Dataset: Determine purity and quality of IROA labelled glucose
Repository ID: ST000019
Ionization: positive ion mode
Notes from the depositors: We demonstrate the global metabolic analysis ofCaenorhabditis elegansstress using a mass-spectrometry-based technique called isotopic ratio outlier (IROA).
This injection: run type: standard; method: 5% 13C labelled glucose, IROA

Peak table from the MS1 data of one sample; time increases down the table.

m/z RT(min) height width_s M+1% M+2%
169.086 3.09 1.7e5 21 - -
151.064 3.09 3.1e5 6 - -
236.222 3.09 2.0e5 22 - -
163.940 3.09 1.7e5 22 - -
519.139 3.09 1.5e5 17 - -
139.531 3.10 1.5e5 5 - -
151.078 3.10 1.5e5 8 - -
218.139 3.10 1.4e5 4 - -
181.086 3.10 1.3e5 3 - -
158.972 3.11 2.5e5 168 - -
197.059 3.11 1.8e5 13 - -
151.020 3.11 1.4e5 15 - -
100.040 3.11 3.5e5 6 - -
151.063 3.11 2.9e5 4 - -
133.054 3.11 2.4e5 196 - -
163.097 3.11 1.8e5 15 - -
146.072 3.11 1.7e5 15 - -
201.008 3.11 1.6e5 17 - -
180.087 3.11 1.3e5 5 - -
176.073 3.12 1.6e5 5 - -
196.045 3.12 1.4e5 4 - -
253.033 3.12 1.3e5 2 - -
152.115 3.12 1.4e5 3 - -
106.992 3.12 1.4e5 7 - -
712.235 3.12 1.4e5 3 - -
233.153 3.12 1.3e5 2 - -
100.040 3.13 3.2e5 3 - -
114.957 3.13 1.5e5 8 - -
257.147 3.13 1.4e5 4 - -
133.034 3.14 4.1e5 148 - -
284.153 3.14 1.7e5 26 - -
145.086 3.14 1.4e5 10 - -
153.956 3.14 1.8e5 56 - -
100.932 3.14 1.6e5 5 - -
271.263 3.14 1.5e5 5 - -
152.071 3.14 1.3e5 3 - -
105.055 3.15 1.5e5 6 - -
211.077 3.16 1.4e5 9 - -
105.037 3.16 8.9e5 36 - -
102.049 3.16 1.3e5 5 - -
